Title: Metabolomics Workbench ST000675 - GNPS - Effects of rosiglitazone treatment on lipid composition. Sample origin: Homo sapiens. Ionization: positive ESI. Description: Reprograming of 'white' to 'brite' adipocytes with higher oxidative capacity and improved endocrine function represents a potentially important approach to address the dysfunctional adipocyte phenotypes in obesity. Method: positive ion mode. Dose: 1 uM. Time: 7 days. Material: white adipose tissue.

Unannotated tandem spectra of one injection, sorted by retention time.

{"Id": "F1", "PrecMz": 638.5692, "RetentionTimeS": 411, "peakList": [[223.0519,0.03],[271.2054,0.03],[279.1147,0.04],[335.1791,0.06],[453.1219,0.05],[509.1830,0.24],[565.2529,0.16],[621.3112,1.00],[638.5660,0.08]]}

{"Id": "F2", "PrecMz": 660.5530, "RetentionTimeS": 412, "peakList": [[227.2043,0.02],[229.1529,0.02],[313.2712,0.05],[341.2589,0.04],[467.3752,0.48],[522.4619,0.04],[595.3878,0.01],[642.5747,0.12],[660.5500,1.00]]}

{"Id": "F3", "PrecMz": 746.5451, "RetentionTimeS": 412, "peakList": [[125.0000,0.02],[184.0733,1.00],[185.0762,0.05],[186.0777,0.02],[603.5351,0.07],[604.5384,0.12],[605.5416,0.72]]}

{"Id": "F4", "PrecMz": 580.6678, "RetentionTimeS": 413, "peakList": [[59.0636,0.19],[149.1287,0.05],[159.1147,0.03],[205.1978,0.03],[215.1841,0.04],[233.1913,0.28],[263.2404,0.03],[307.2251,0.09],[311.2539,0.04],[313.2747,1.00],[339.2949,0.05],[517.4644,0.21],[545.4537,0.41],[563.4637,0.20]]}

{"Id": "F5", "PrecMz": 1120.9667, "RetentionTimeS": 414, "peakList": [[263.2377,0.02],[283.2254,0.05],[285.2421,0.14],[311.2595,0.29],[313.2705,0.04],[337.2740,0.11],[521.4559,0.38],[539.4764,0.05],[547.4704,0.56],[556.4933,0.26],[565.4806,0.12],[582.5089,1.00],[1120.9663,0.10]]}

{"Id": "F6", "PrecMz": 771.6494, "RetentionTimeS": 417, "peakList": [[184.0731,1.00],[185.0764,0.14],[629.5522,0.05],[630.5509,0.56]]}

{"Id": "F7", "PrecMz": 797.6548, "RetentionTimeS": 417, "peakList": [[184.0732,0.49],[185.0774,0.04],[186.0784,0.04],[602.5229,0.03],[607.5537,0.04],[608.5696,1.00],[620.5221,0.03],[656.5668,0.04],[738.5305,0.05],[752.5688,0.03],[762.5814,0.03],[779.6439,0.03],[780.5816,0.07],[780.6334,0.02]]}

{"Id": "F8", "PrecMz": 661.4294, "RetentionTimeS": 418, "peakList": [[437.1829,0.10],[437.2007,0.03],[493.2570,0.45],[549.3149,1.00],[605.3550,0.38],[605.3924,0.67],[644.5319,0.08]]}

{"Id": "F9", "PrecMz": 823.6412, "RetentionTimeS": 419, "peakList": [[184.0743,0.13],[185.0778,0.03],[186.0787,0.01],[309.2734,0.01],[492.3381,0.01],[618.5549,0.01],[762.6041,0.04],[764.5789,0.02],[764.6079,0.05],[765.6061,0.20],[823.6396,1.00]]}

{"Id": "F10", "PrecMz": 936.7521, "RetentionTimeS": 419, "peakList": [[577.5803,0.06],[589.4877,0.04],[591.5174,0.04],[645.4575,0.04],[743.5735,0.04],[767.6194,0.07],[783.6319,0.05],[865.6877,0.04],[867.6827,0.06],[867.7067,0.08],[883.6809,0.06],[901.7086,0.13],[901.7365,0.04],[936.7479,1.00]]}

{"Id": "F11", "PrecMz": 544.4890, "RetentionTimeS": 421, "peakList": [[271.2281,0.09],[285.2422,0.10],[299.2561,0.12],[313.2694,0.02],[509.4524,1.00],[527.3897,0.32],[527.4636,0.08]]}

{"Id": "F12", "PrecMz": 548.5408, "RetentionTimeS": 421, "peakList": [[67.0605,0.03],[81.0707,0.03],[97.1030,0.04],[149.1324,0.02],[163.1494,0.02],[212.2061,0.02],[266.2820,0.57],[282.2777,0.07],[284.2961,0.08],[312.2698,0.03],[530.5283,0.24],[548.5336,1.00]]}

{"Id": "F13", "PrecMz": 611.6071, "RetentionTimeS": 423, "peakList": [[59.0640,0.11],[264.2685,0.03],[311.2568,0.08],[312.2615,0.21],[313.2646,0.20],[314.2640,0.12],[337.2739,0.08],[338.2772,0.20],[339.2798,0.28],[340.2820,0.13],[534.5245,0.07],[574.4887,0.09],[576.4955,1.00],[594.5076,0.24]]}

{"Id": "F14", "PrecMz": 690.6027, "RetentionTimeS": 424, "peakList": [[100.1137,0.23],[313.2701,0.05],[319.1948,0.05],[320.2054,0.11],[327.2888,0.13],[364.2644,0.06],[549.4816,0.06],[549.5283,0.07],[575.4963,0.33],[575.5172,0.06],[630.4478,0.13],[630.4635,0.08],[673.4605,0.04],[690.6035,1.00]]}

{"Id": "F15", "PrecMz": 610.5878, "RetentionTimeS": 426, "peakList": [[311.2581,0.08],[312.2613,0.12],[313.2676,0.13],[314.2760,0.10],[315.2791,0.05],[335.2579,0.04],[336.2607,0.08],[337.2693,0.14],[338.2777,0.15],[339.2802,0.12],[573.4870,0.03],[574.4908,0.03],[575.4946,1.00],[593.5026,0.25]]}

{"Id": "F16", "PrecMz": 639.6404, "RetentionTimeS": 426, "peakList": [[88.1131,0.08],[223.0488,0.03],[279.1241,0.02],[454.1216,0.03],[509.1849,0.06],[510.1693,0.10],[510.1947,0.12],[534.5299,0.07],[565.2435,0.04],[566.2533,0.16],[621.4996,0.03],[622.3130,1.00],[622.4095,0.02],[639.6334,0.29]]}

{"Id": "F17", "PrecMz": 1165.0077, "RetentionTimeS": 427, "peakList": [[572.4959,0.02],[574.5137,1.00],[613.4806,0.72],[1165.0105,0.55]]}

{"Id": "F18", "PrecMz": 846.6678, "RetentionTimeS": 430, "peakList": [[184.0741,0.17],[288.1340,0.04],[573.3816,0.02],[575.5093,0.04],[605.5524,0.03],[661.6022,0.13],[705.5746,0.02],[788.6143,1.00],[811.6614,0.04]]}

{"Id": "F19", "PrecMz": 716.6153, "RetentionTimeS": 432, "peakList": [[100.1140,0.04],[247.2381,0.03],[265.2495,0.03],[280.2971,0.04],[293.2853,0.04],[327.2892,0.06],[339.2874,1.00],[378.2764,0.40],[390.2796,0.03],[452.3143,0.03],[462.3017,0.04],[575.5358,0.30],[601.5133,0.04],[698.5363,0.02]]}

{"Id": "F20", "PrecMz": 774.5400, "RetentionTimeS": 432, "peakList": [[164.0096,0.01],[170.0511,0.01],[184.0720,0.20],[185.0746,0.01],[463.2270,0.02],[503.3931,0.02],[605.5544,0.02],[633.5178,0.03],[633.5833,0.02],[729.5609,0.04],[731.4636,0.02],[731.5059,0.14],[739.5895,0.04],[774.5331,1.00]]}

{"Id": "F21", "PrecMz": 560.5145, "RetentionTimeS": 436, "peakList": [[285.2422,0.17],[286.2459,0.30],[287.2488,0.19],[313.2738,0.14],[314.2769,0.29],[315.2810,0.24],[523.4718,0.04],[524.4716,0.04],[525.4781,1.00],[543.4871,0.08],[560.5140,0.28]]}

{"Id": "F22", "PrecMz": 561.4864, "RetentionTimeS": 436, "peakList": [[285.2388,0.07],[286.2461,0.20],[287.2453,0.26],[288.2477,0.09],[313.2757,0.08],[314.2775,0.18],[315.2789,0.21],[316.2816,0.09],[524.4773,0.05],[525.4778,0.14],[526.4800,0.91],[544.4893,0.06],[561.4904,1.00]]}

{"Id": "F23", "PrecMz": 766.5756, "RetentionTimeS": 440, "peakList": [[321.3141,0.02],[361.2702,0.19],[378.2756,0.03],[389.3040,0.09],[406.3072,0.15],[493.3524,0.03],[523.4662,0.03],[551.5110,0.03],[579.5369,0.03],[580.5292,0.05],[581.5416,0.16],[625.5404,0.05],[625.5639,0.04],[766.5679,1.00]]}

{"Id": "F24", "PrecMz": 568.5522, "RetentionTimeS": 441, "peakList": [[237.2269,0.03],[238.2239,0.02],[239.2365,0.02],[264.2671,0.02],[265.2724,0.03],[285.2445,0.03],[286.2470,0.03],[311.2574,0.22],[312.2622,0.27],[313.2736,0.33],[314.2784,0.33],[340.2942,0.03],[550.4927,1.00],[550.5472,0.10]]}

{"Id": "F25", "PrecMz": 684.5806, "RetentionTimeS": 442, "peakList": [[121.1020,0.04],[227.1786,0.04],[293.2263,0.05],[295.2423,0.05],[311.2398,0.09],[337.2755,0.77],[339.2902,1.00],[385.2779,0.13],[387.2912,0.12],[467.3714,0.06],[495.4387,0.04],[649.4977,0.04],[649.5244,0.15],[667.5310,0.40]]}

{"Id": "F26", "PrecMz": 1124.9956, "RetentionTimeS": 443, "peakList": [[285.2473,0.02],[311.2564,0.25],[313.2743,0.26],[523.4734,0.74],[541.4042,0.13],[541.4232,0.03],[541.4824,0.11],[549.4856,0.82],[558.4451,0.11],[558.5150,0.20],[567.4896,0.15],[584.5266,1.00],[604.6146,0.03],[1125.0011,0.28]]}

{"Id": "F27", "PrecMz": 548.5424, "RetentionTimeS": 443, "peakList": [[224.2319,0.04],[236.2331,0.36],[238.2194,0.02],[252.2714,0.04],[254.2494,0.06],[264.2685,0.50],[266.2849,0.02],[284.2821,0.02],[518.5236,0.06],[530.5130,0.04],[530.5334,0.16],[531.3504,0.03],[531.4106,0.02],[548.5385,1.00]]}

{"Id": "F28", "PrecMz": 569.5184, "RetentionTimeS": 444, "peakList": [[237.2064,0.04],[283.2220,0.03],[284.2298,0.04],[311.2619,0.09],[312.2600,0.12],[313.2717,0.13],[314.2731,0.18],[315.2790,0.10],[534.5008,0.16],[549.5121,0.03],[550.4895,0.04],[551.4268,0.04],[551.4921,1.00],[552.4996,0.08]]}

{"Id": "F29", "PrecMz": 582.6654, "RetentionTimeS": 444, "peakList": [[95.0886,0.04],[263.2357,0.05],[285.2424,0.17],[309.2369,0.04],[311.2595,0.56],[313.2720,0.10],[337.2667,0.09],[337.2773,0.07],[505.4944,0.04],[547.4695,1.00],[547.5321,0.04],[549.4919,0.15],[564.5533,0.08],[565.4939,0.22]]}

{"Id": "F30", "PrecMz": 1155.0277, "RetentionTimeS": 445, "peakList": [[550.4886,0.63],[551.4877,0.72],[552.4910,0.75],[553.4884,0.28],[585.5210,0.40],[586.5359,0.58],[588.5285,0.42],[589.4861,0.35],[1094.6970,0.37],[1119.7706,0.82],[1119.8053,0.27],[1137.7543,0.28],[1137.7981,1.00],[1155.0272,0.64]]}
